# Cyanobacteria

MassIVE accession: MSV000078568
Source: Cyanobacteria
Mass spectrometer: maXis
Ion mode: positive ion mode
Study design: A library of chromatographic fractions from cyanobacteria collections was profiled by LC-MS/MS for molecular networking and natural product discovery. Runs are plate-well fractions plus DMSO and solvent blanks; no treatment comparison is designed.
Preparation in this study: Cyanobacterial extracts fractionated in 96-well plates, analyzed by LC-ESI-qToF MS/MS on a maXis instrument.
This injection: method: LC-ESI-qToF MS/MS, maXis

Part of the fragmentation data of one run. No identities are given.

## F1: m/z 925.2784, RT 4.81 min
strong (>30%): 313.1723 331.1836 353.1655 639.3793 640.3829 922.0043
medium (5-30%): 205.0794 211.0643 217.0807 229.0718 239.0941 245.1117 255.0968 257.1129 259.0900 271.1252 307.1591 314.1838 325.1697 332.1880 343.1756 354.1618 611.3817 612.3828 635.3721 636.3845 641.3874 923.0132

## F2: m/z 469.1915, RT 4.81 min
strong (>30%): 251.2005 269.2104 451.3372
medium (5-30%): 95.0880 133.1023 135.1165 141.0678 147.1186 149.1336 181.1309 184.1407 190.0089 209.1318 211.1483 233.1843 235.2058 241.1238 249.7816 255.0635 256.0511 270.2182 275.1607 337.1340 379.2774 415.3139 416.3316 437.3271 466.2082

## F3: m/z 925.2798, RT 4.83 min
strong (>30%): 313.1725 639.3817 640.3818 922.0070
medium (5-30%): 211.0626 227.0595 229.0755 230.0823 245.1112 257.1106 258.1151 291.1874 303.7829 307.1580 314.1746 316.2034 325.1695 331.1866 343.1781 353.1670 479.2698 547.2964 611.3788 612.3875 637.3737 641.3887 677.9711 923.0028

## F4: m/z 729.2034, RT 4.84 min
strong (>30%): 309.2031 383.2186 443.2405 444.2437
medium (5-30%): 176.0413 185.0899 191.1061 222.1139 235.1337 236.1326 241.1023 291.1905 310.2051 311.2165 323.1960 324.2160 359.2222 384.2236 391.2023 401.2439 438.1970 441.2998 443.3005 445.2557 447.1539 462.2532 477.2742 504.2077

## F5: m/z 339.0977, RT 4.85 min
strong (>30%): 207.0998
medium (5-30%): 149.0945 208.1026 277.1823 291.1924 292.1955
weak (<5%): 127.1280 137.0596 166.0953 167.1010 174.1006 182.0699 205.0453 208.1516 213.1108 221.1154 221.1510 235.1295 248.0987 265.1780 290.9456 309.2005 310.2020 324.1546 337.1078 337.1633 337.1889 337.2346

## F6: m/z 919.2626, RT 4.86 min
strong (>30%): 313.1748 331.1851 347.1560 353.1602 361.1963 365.1720 529.2783 633.3621 634.3702 635.3810 639.3757
medium (5-30%): 257.0635 257.1142 275.0782 291.0949 309.2059 311.1596 322.0870 330.1585 433.1886 495.2701 515.2692 565.9565 600.3972 601.3917 611.3726 615.3437 671.2203

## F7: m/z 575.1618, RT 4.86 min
strong (>30%): 291.1931
medium (5-30%): 235.1324 289.1767 292.1960 309.2033
weak (<5%): 293.1993 310.2057

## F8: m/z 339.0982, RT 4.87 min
strong (>30%): 207.0996
medium (5-30%): 137.0583 149.0942 154.0692 208.1019 291.1896 292.2004
weak (<5%): 77.0824 109.0990 154.0412 166.0985 166.9776 167.1037 169.1214 175.1499 202.0471 207.1423 245.1143 248.1301 249.1798 277.1816 291.2268 301.1732 309.2018 327.1642 329.1650 337.1003 337.2399

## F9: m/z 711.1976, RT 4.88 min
strong (>30%): 291.1926
medium (5-30%): 149.0972 159.1336 163.0742 213.0293 289.1790 292.1966 293.1943 323.1945 366.1958 383.2176 424.2411 441.2187 443.2409 444.2319 457.9487 509.3147
weak (<5%): 141.9936 145.0212 151.8949 290.1823 292.2607 295.1837 384.2177 409.1836 421.2534 425.2554 429.2496

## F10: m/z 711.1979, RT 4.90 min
strong (>30%): 291.1927
medium (5-30%): 290.2166 292.1967 293.2006 383.2203 443.2462 444.2372 447.2906
weak (<5%): 95.0863 107.0861 206.1927 237.0839 295.2524 300.9250 307.1606 308.2218 318.2169 325.1712 332.1472 347.1801 363.1750 384.2239 413.2579 425.1950 428.3065 481.2742 555.2923 600.2875

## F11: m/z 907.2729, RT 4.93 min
strong (>30%): 313.1736 331.1851 332.1909 617.3955 618.3975 621.3678
medium (5-30%): 173.0598 217.0814 229.0801 281.0816 303.7796 314.1785 316.1858 325.1761 328.8763 333.1812 337.1647 427.1661 451.2661 484.1026 532.7622 575.3569 593.3654 620.3104 622.3781 623.3860 625.3458 796.4069

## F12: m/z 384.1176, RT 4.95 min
strong (>30%): 207.0998 309.2032
medium (5-30%): 118.0861 135.1142 135.9784 168.0103 185.0829 189.2005 197.0516 197.1271 198.9923 203.1007 211.0587 213.0260 229.0780 232.1788 289.0782 303.1830 307.1605 310.1108 321.2018 325.1707 329.2407 335.1638 350.2267 365.3021 368.1905 375.2112

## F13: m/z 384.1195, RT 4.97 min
strong (>30%): 309.2029
medium (5-30%): 67.0533 157.0981 158.9453 207.0995 208.0981 213.0728 217.1093 229.0781 245.0488 247.0873 263.0306 268.0309 269.1685 280.1114 296.9882 310.2090 319.3677 320.2574 325.1648 326.1642 327.1675 338.1251 343.1833 347.2954 363.3262 365.3090 369.2563

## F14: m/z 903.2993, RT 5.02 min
strong (>30%): 217.0814 229.0814 313.1754 331.1863 617.3997
medium (5-30%): 211.0618 212.0713 230.0847 233.0686 247.0849 307.1583 308.1621 314.1773 325.1687 332.1913 333.1925 344.1835 384.1737 479.2647 480.2776 501.2439 599.3545 613.3900 615.3640 616.3886 618.4042 621.3670 901.4667

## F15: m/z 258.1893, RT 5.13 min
strong (>30%): 97.1019 104.0949 107.0887 127.1198 131.9851 136.9743 139.1091 146.0424 175.9553 176.0054 179.9639 187.1707 189.1580 191.0128 197.9703 200.0619 204.1374 219.0209 219.1033 221.1376 233.2277 240.1469 241.0482 243.1290 244.0079 251.0682 256.1576 256.2985

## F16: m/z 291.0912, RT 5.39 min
strong (>30%): 100.0796 139.0292 140.1145 144.0984 147.1193 149.0227 154.9449 154.9672 160.1336 161.0684 163.1460 167.0686 181.1297 204.9297 214.0804 229.0795 231.1716 233.0787 233.1486 236.0687 240.1251 247.9968 250.1576 257.8934 260.9545 268.1531 273.2218 275.1987

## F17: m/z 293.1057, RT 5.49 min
strong (>30%): 160.1342 291.1930
medium (5-30%): 97.9944 123.1154 146.1172 149.0251 150.0281 153.0929 158.9648 159.1173 161.1395 185.0642 186.9234 189.0927 214.9174 222.1572 235.0430 235.2108 239.1614 249.0735 252.1419 265.1607 268.1656 272.9754 273.2170 275.2106 287.0641 291.1578

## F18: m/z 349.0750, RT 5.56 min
strong (>30%): 116.0051 147.1316 158.9641 160.1355 166.9917 170.0582 186.0156 188.0595 195.1164 196.0822 200.8679 209.1507 222.1185 249.1863 257.1497 279.9536 281.2237 291.1990 293.2231 305.2124 310.1833 313.2577 314.0753 315.2756 329.1963 329.2541 346.2188 347.1479

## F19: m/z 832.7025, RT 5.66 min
strong (>30%): 369.0360 426.9939 428.9912 430.9871
medium (5-30%): 148.0529 150.0465 221.9913 223.9890 333.0594 370.0411 371.0323 373.0287 391.0132 427.9955 429.9924 431.9917 432.9823
weak (<5%): 149.0535 186.0123 334.0607 335.0538 372.0350 393.0140

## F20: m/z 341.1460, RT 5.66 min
strong (>30%): 123.1129 160.1354 163.0217 189.1608 241.2368 249.1579 271.0980 295.1925 297.2441 298.2331 339.1895 339.2425

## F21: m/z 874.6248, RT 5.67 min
strong (>30%): 223.9868 369.0335 370.0404 371.0322 373.0307 466.9333 468.9290 470.9294
medium (5-30%): 148.0530 150.0471 158.9665 186.0128 221.9890 299.0842 333.0578 337.0535 372.0368 374.0337 375.0309 394.9800 396.9762 430.9586 434.9522 467.9628 469.2835 469.9294 472.9293 872.9283

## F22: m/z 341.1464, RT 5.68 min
strong (>30%): 107.0949 125.0640 148.0479 184.8773 215.0601 227.2340 237.1434 285.2291 293.0594 295.1481 301.1442 301.1856 306.9635 308.2621 321.1649 321.2501 339.1858

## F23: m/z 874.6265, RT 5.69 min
strong (>30%): 148.0525 369.0377 371.0321 468.9274 470.9290
medium (5-30%): 186.0169 221.9917 223.0008 297.0762 299.0768 333.0650 335.0570 341.2340 370.0391 373.0288 394.9759 396.9778 425.3692 426.9962 428.9874 430.9460 432.9507 434.9507 434.9858 466.9352 469.2915 471.3063 472.9235

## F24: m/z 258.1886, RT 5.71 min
strong (>30%): 112.0759 126.9923 163.1466 172.0287 179.0658 190.1698 215.1948 223.9883 239.2327 240.2770 244.7365 256.2064 256.3003
medium (5-30%): 99.0790 101.9782 150.0331 178.9486 181.0124 256.2656 258.1851

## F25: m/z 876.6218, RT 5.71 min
strong (>30%): 148.0500 221.9905 297.0806 369.0343 371.0317 373.0276 466.9305 468.9297 470.9267
medium (5-30%): 223.9887 333.0618 335.0541 336.0528 370.0388 372.0367 375.0220 396.9738 426.9971 428.9880 432.9511 467.3073 469.2942 469.9281 471.3042 471.9375 472.3109 472.9231 874.9293

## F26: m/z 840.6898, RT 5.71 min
strong (>30%): 428.9912 430.9882 432.9852
medium (5-30%): 148.0527 150.0466 221.9925 223.9878 225.9822 335.0557 369.0362 371.0337 372.0356 373.0284 374.0315 395.0111 426.9939 429.9937 431.9904 433.9893 434.9842
weak (<5%): 149.0569 186.0138 224.9901 333.0598 370.0359 375.0258 393.0139 427.9992

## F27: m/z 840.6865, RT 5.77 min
strong (>30%): 371.0316 428.9911 430.9874 432.9856
medium (5-30%): 148.0530 150.0469 221.9892 223.9865 335.0522 369.0304 370.0441 373.0309 374.0292 375.0228 391.0169 393.0116 395.0169 426.9951 427.9950 429.9916 431.9937 433.9923
weak (<5%): 225.9885 301.1691 337.0482 343.2339 367.2434 434.9863

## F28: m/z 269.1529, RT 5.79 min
strong (>30%): 205.1956 237.2207
medium (5-30%): 97.1014 107.0849 108.0943 109.1043 115.1096 117.0970 121.1010 123.1179 125.0951 131.9353 135.1164 151.1452 153.1273 159.1372 163.1557 167.1415 167.1645 179.1826 181.1582 183.1447 204.0284 225.0412 231.2088 238.2283 248.1671 257.1533

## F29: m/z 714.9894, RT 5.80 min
strong (>30%): 309.2388
medium (5-30%): 310.2428 367.2214 427.2441 428.2487 428.9932
weak (<5%): 132.8833 221.9946 224.0213 298.2409 307.2007 349.2256 368.2308 369.0290 369.2256 371.0276 426.9931 427.9944 429.2484 429.9957 430.1862 430.9887 432.9747

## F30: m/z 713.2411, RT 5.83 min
strong (>30%): 309.2396 367.2233 427.2433
medium (5-30%): 310.2449 368.2253 369.0456 369.2348 428.2498 428.9893 430.9989
weak (<5%): 148.0554 150.0477 184.1289 190.9693 206.8206 307.2062 308.2052 311.2572 313.1884 368.1439 371.0170 383.1978 426.9981 427.4207 556.2396 569.1979 711.3016 711.5124
